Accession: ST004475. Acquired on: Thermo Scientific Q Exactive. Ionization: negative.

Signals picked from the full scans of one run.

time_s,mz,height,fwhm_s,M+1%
64,162.934,4.9e4,4,-
64,141.928,3.6e4,4,-
64,321.155,3.2e4,3,-
64,161.936,2.1e5,6,-
64,204.942,6.4e4,4,-
64,134.895,5.6e4,5,-
64,100.926,4.3e4,4,-
64,338.998,3.1e4,3,-
65,142.925,1.5e5,6,-
65,115.921,3.9e4,4,-
66,143.916,2.3e5,5,-
66,158.941,8.9e4,5,-
67,598.130,2.9e5,3,-
67,117.929,2.6e5,9,-
67,672.150,2.5e5,2,-
67,524.111,2.1e5,3,-
67,746.168,1.5e5,2,-
67,666.059,8.1e4,6,-
68,433.140,1.2e5,6,-
68,457.226,2.0e5,4,-
68,865.501,7.2e4,3,-
69,343.170,2.9e5,8,31
69,607.094,2.8e5,5,-
69,417.593,2.5e5,5,-
69,507.085,1.9e5,5,-
69,205.160,1.9e5,7,-
69,671.108,1.7e5,4,-
69,723.595,1.6e5,5,-
69,581.049,1.6e5,5,-
69,543.082,1.6e5,5,-
69,451.306,1.4e5,6,-
69,352.213,1.2e5,6,-
69,236.096,1.2e5,7,-
69,445.084,1.1e5,4,-
69,735.119,9.9e4,4,-
69,91.957,8.7e4,4,-
69,655.068,7.5e4,3,-
69,602.088,7.4e4,4,-
69,505.051,7.3e4,4,-
70,150.009,3.3e5,6,-
70,455.191,3.3e5,4,-
70,421.227,3.2e5,5,-
70,121.031,2.9e5,26,-
70,74.990,2.9e5,6,-
70,507.030,2.6e5,6,-
70,436.272,2.5e5,6,-
70,417.051,2.4e5,5,-
70,167.020,2.4e5,6,-
70,417.598,2.2e5,6,-
70,431.032,1.7e5,6,-
70,479.070,1.7e5,3,-
70,653.301,1.6e5,3,-
70,685.543,1.3e5,4,-
70,426.291,1.2e5,5,-
70,372.275,1.1e5,3,-
70,436.291,1.1e5,4,-
70,227.004,1.0e5,6,-
70,434.275,9.6e4,3,-
70,621.110,9.3e4,3,-
70,493.085,8.6e4,3,-
70,118.927,8.2e4,8,-
70,454.195,7.8e4,3,-
70,250.145,3.3e5,7,-
70,389.077,2.6e5,5,-
70,413.272,2.5e5,7,-
70,390.539,2.4e5,4,-
70,415.287,2.4e5,6,-
70,672.137,2.3e5,4,-
70,279.163,2.1e5,4,-
70,417.047,2.1e5,6,-
70,866.591,1.9e5,3,-
70,475.225,1.7e5,4,-
70,655.421,1.6e5,7,-
70,395.244,1.6e5,6,-
70,467.244,1.5e5,4,-
70,293.179,1.4e5,3,-
70,309.174,1.3e5,3,-
70,449.043,1.3e5,5,-
70,376.271,1.2e5,5,-
70,669.163,1.0e5,5,-
70,367.358,9.4e4,3,-
70,405.213,6.9e4,5,-
71,433.012,3.2e5,5,-
71,466.302,2.4e5,5,-
71,461.312,1.6e5,5,-
71,226.007,1.3e5,7,-
71,92.022,1.2e5,5,-
71,282.995,1.1e5,5,-
71,315.058,3.3e5,5,-
71,357.014,2.3e5,7,-
71,165.108,1.8e5,5,-
71,432.221,1.6e5,3,-
71,319.231,1.2e5,3,-
71,413.291,1.1e5,6,-
71,313.256,9.7e4,4,-
71,421.244,9.2e4,4,-
71,317.072,8.7e4,5,-
72,816.575,2.5e5,3,54
72,405.286,2.1e5,5,-
72,864.575,2.1e5,3,-
72,375.025,2.1e5,6,-
72,325.311,1.7e5,2,-
72,305.049,1.6e5,7,-
72,237.150,1.6e5,5,-
72,438.243,1.4e5,6,-
72,443.247,1.3e5,7,-
72,339.327,1.3e5,4,-
72,243.069,9.1e4,3,-
72,302.169,8.5e4,5,-
72,321.174,2.9e5,4,-
72,242.056,2.2e5,7,-
72,358.994,2.2e5,3,-
72,309.280,2.1e5,2,-
72,249.150,1.9e5,5,-
72,239.177,1.9e5,6,-
72,297.280,1.5e5,2,-
72,242.060,1.5e5,6,-
72,313.119,1.3e5,4,-
72,313.165,9.5e4,6,-
73,223.134,3.1e5,13,-
73,301.006,3.1e5,4,-
73,221.155,2.6e5,9,-
73,339.290,2.4e5,3,-
73,377.004,2.2e5,3,-
73,343.285,1.8e5,2,-
73,325.275,1.3e5,2,-
73,321.044,1.2e5,10,-
74,300.026,3.6e5,7,-
74,315.254,3.1e5,3,-
74,265.075,2.2e5,9,-
74,253.217,2.2e5,5,-
74,305.161,1.9e5,7,-
74,241.217,1.8e5,3,-
74,341.270,9.7e4,2,-
74,299.202,3.3e5,3,-
74,578.346,2.7e5,3,-
74,272.169,2.6e5,2,-
74,300.200,2.4e5,2,-
74,286.185,2.2e5,3,-
74,315.145,2.2e5,10,-
74,480.309,2.0e5,3,-
74,241.108,1.9e5,8,-
74,273.186,1.8e5,2,-
74,241.144,1.8e5,6,-
74,311.223,1.6e5,3,-
74,314.216,1.6e5,2,-
74,327.254,1.4e5,3,-
74,295.228,1.4e5,3,-
74,363.202,1.4e5,9,-
74,373.187,1.4e5,7,-
74,180.033,1.3e5,11,-
74,389.218,1.3e5,11,-
74,285.171,1.1e5,3,-
74,277.144,9.7e4,6,-
74,241.181,9.6e4,6,-
74,357.192,9.4e4,9,-
74,379.197,8.7e4,9,-
74,319.176,7.5e4,3,-
74,419.229,7.5e4,2,-
75,317.160,3.4e5,6,-
75,138.988,3.4e5,10,-
75,333.155,3.1e5,7,-
75,269.139,3.0e5,6,-
75,313.238,2.8e5,3,-
75,257.139,2.8e5,6,-
75,309.171,2.8e5,3,-
75,335.171,2.6e5,8,-
75,239.129,2.5e5,9,-
75,331.176,2.4e5,7,-
75,195.139,2.3e5,5,-
75,315.181,2.2e5,5,-
75,349.187,2.1e5,8,-
75,347.171,1.9e5,9,-
75,253.144,1.9e5,10,-
75,285.207,1.8e5,5,-
75,236.105,1.7e5,3,-
75,361.182,1.6e5,3,-
75,231.124,1.6e5,10,-
75,365.118,1.4e5,2,-
75,307.140,1.4e5,9,-
75,351.166,1.4e5,8,-
75,227.129,1.4e5,9,-
75,375.202,1.4e5,7,-
75,345.155,1.3e5,6,-
75,257.176,1.3e5,5,-
75,114.934,1.2e5,19,-
75,287.114,1.2e5,7,-
75,155.108,1.1e5,8,-
75,407.229,1.1e5,5,-
75,196.011,9.3e4,4,-
75,227.092,9.2e4,9,-
75,289.129,3.5e5,9,-
75,454.188,2.9e5,9,-
75,201.113,2.8e5,9,-
75,275.150,2.6e5,9,-
75,275.114,2.6e5,8,-
75,191.092,2.6e5,9,-
75,314.975,2.5e5,11,-
75,229.108,2.4e5,7,-
75,391.198,1.8e5,9,-
75,271.119,1.7e5,9,-
75,207.139,1.7e5,4,-
75,215.129,1.7e5,5,-
75,229.144,1.5e5,9,-
75,329.190,1.5e5,6,-
75,287.150,1.5e5,8,-
75,235.119,1.4e5,7,-
75,243.160,1.4e5,9,-
75,276.127,1.4e5,3,-
75,365.182,1.3e5,7,-
75,405.213,1.3e5,5,-
75,285.134,1.2e5,8,-
75,261.134,1.2e5,14,-
75,249.134,9.8e4,7,-
75,393.213,9.6e4,6,-
75,187.134,9.6e4,9,-
75,227.165,8.6e4,10,-
75,120.987,7.5e4,4,-
75,289.166,7.2e4,5,-
76,219.087,3.1e5,9,-
76,157.872,2.4e5,8,-
76,303.145,2.1e5,9,-
76,189.077,2.0e5,9,-
76,406.167,1.7e5,7,-
76,299.150,1.7e5,9,-
76,257.103,1.4e5,9,-
76,329.161,1.2e5,5,-
76,139.020,9.9e4,14,-
76,219.124,9.8e4,8,-
76,186.077,8.8e4,8,-
76,127.051,7.7e4,17,-
76,157.050,3.4e5,10,-
76,456.182,3.4e5,6,-
76,173.082,3.3e5,11,-
76,99.009,2.4e5,11,-
76,412.192,2.2e5,7,-
76,117.019,2.1e5,26,-
76,314.946,1.9e5,11,-
76,149.945,1.8e5,7,-
76,247.119,1.8e5,9,-
76,381.009,1.7e5,9,-
76,72.993,1.4e5,10,-
76,328.984,1.3e5,8,-
76,163.040,1.2e5,11,-
76,135.051,8.5e4,18,-
76,203.056,8.5e4,10,-
76,338.998,8.4e4,7,-
76,205.108,8.3e4,7,-
76,137.991,8.3e4,9,-
76,179.035,8.2e4,10,-
76,156.912,7.9e4,6,-
77,171.958,2.7e5,7,-
77,148.906,2.4e5,7,-
77,164.035,1.9e5,10,-
77,157.871,1.3e5,14,-
77,173.956,1.3e5,5,-
77,182.922,1.2e5,5,-
77,139.040,9.2e4,20,-
77,168.066,8.8e4,29,-
77,484.213,8.2e4,5,-
77,186.085,7.9e4,5,-
78,133.051,2.2e5,9,-
78,115.004,1.6e5,14,-
78,220.996,1.5e5,13,-
78,131.035,1.5e5,24,-
78,387.026,1.3e5,8,-
78,169.051,1.1e5,13,-
78,159.869,9.6e4,10,-
78,156.001,8.9e4,20,-
78,78.959,8.6e4,7,-
78,160.070,8.3e4,7,-
78,352.945,8.3e4,3,-
78,76.012,7.9e4,16,-
78,153.031,7.2e4,14,-
78,203.031,5.8e4,13,-
78,84.028,2.6e5,17,-
78,187.061,2.5e5,10,-
78,127.997,2.3e5,14,-
78,283.028,2.2e5,10,-
78,130.051,1.8e5,13,-
78,202.029,1.5e5,16,-
78,162.020,1.4e5,12,-
78,256.995,1.3e5,9,-
78,161.045,1.3e5,17,-
78,97.029,1.2e5,28,-
78,83.001,1.1e5,6,-
78,141.030,8.1e4,5,-
78,286.974,7.9e4,6,-
78,215.010,7.8e4,16,-
78,172.061,7.4e4,4,-
78,209.155,5.7e4,5,-
79,103.957,1.3e5,7,-
79,146.046,1.1e5,7,-
79,126.936,1.0e5,6,-
79,164.072,9.8e4,11,-
79,123.009,6.6e4,8,-
79,180.812,6.6e4,4,-
79,261.098,6.2e4,5,-
79,176.817,2.8e5,5,-
79,147.066,2.6e5,10,-
79,169.849,2.6e5,5,-
79,116.035,2.5e5,11,-
79,92.034,1.5e5,13,-
79,158.989,1.4e5,20,-
79,235.974,1.2e5,10,-
79,77.015,9.1e4,14,-
79,152.035,7.4e4,17,-
79,263.114,6.7e4,7,-
79,180.030,6.3e4,15,-
80,236.971,2.4e5,13,-
80,246.008,2.4e5,8,-
80,153.982,2.1e5,7,-
80,345.015,1.6e5,9,-
80,167.851,1.5e5,5,-
80,239.033,1.4e5,7,-
80,172.098,1.4e5,10,-
80,116.935,1.2e5,13,-
80,115.921,1.2e5,9,-
80,180.813,9.7e4,3,-
80,171.848,8.3e4,2,-
80,316.979,7.2e4,3,-
80,99.020,7.2e4,14,-
80,155.035,7.0e4,14,-
80,410.987,6.6e4,4,-
80,187.905,6.5e4,5,-
80,128.933,6.3e4,5,-
80,102.028,6.2e4,6,-
80,89.051,6.1e4,9,-
80,174.987,5.9e4,3,-
80,313.119,5.8e4,5,-
80,152.047,5.7e4,13,-
80,191.056,5.6e4,6,-
80,164.042,5.4e4,6,-
80,114.936,3.0e5,12,-
80,158.082,1.8e5,12,-
80,90.028,1.4e5,13,-
80,144.067,1.4e5,11,-
80,94.972,1.3e5,14,-
80,100.926,1.0e5,7,-
80,166.014,9.9e4,12,-
80,166.051,9.3e4,12,-
80,275.045,8.1e4,22,-
80,96.960,7.2e4,6,-
80,75.029,5.9e4,10,-
80,181.014,5.8e4,6,-
80,88.040,5.0e4,16,-
81,144.045,2.5e5,16,-
81,100.946,1.6e5,10,-
81,142.917,1.1e5,6,-
81,232.975,1.0e5,14,-
81,144.916,9.7e4,5,-
81,178.051,9.3e4,7,-
81,167.046,5.5e4,6,-
81,185.155,5.3e4,14,-
82,205.072,9.9e4,10,-
82,182.009,9.0e4,11,-
82,83.001,8.6e4,5,-
82,866.590,6.5e4,5,-
82,108.022,6.4e4,14,-
82,165.067,4.9e4,10,-
82,172.040,8.9e4,11,-
82,816.575,7.0e4,17,-
82,243.992,6.2e4,4,-
82,515.287,5.6e4,3,-
82,171.020,4.2e4,3,-
83,119.947,3.5e5,5,-
83,427.169,1.7e5,10,-
83,121.944,1.3e5,3,-
83,200.101,4.6e4,15,-
84,393.278,3.2e5,10,29
84,138.860,1.5e5,10,-
84,514.284,1.2e5,13,-
84,864.575,7.1e4,14,-
84,145.864,6.7e4,4,-
84,136.862,2.9e5,10,-
84,191.859,2.7e5,4,-
84,183.005,1.6e5,17,-
84,221.852,1.6e5,9,-
84,143.868,1.4e5,3,-
84,191.857,1.1e5,5,-
84,145.865,1.1e5,2,-
84,268.801,1.0e5,11,-
84,187.861,9.2e4,6,-
84,270.798,8.8e4,7,-
84,266.804,8.2e4,4,-
84,105.960,6.1e4,19,-
85,151.874,2.5e5,7,-
85,173.842,2.3e5,5,-
85,175.840,2.1e5,5,-
85,178.834,8.0e4,3,-
85,210.842,7.0e4,12,-
85,208.845,6.9e4,10,-
85,120.035,6.3e4,13,-
86,203.799,2.9e5,7,-
86,219.855,1.5e5,10,-
86,214.988,1.0e5,13,-
86,223.849,5.3e4,7,-
86,171.831,1.8e5,7,-
86,186.925,1.4e5,4,-
86,177.845,7.0e4,8,-
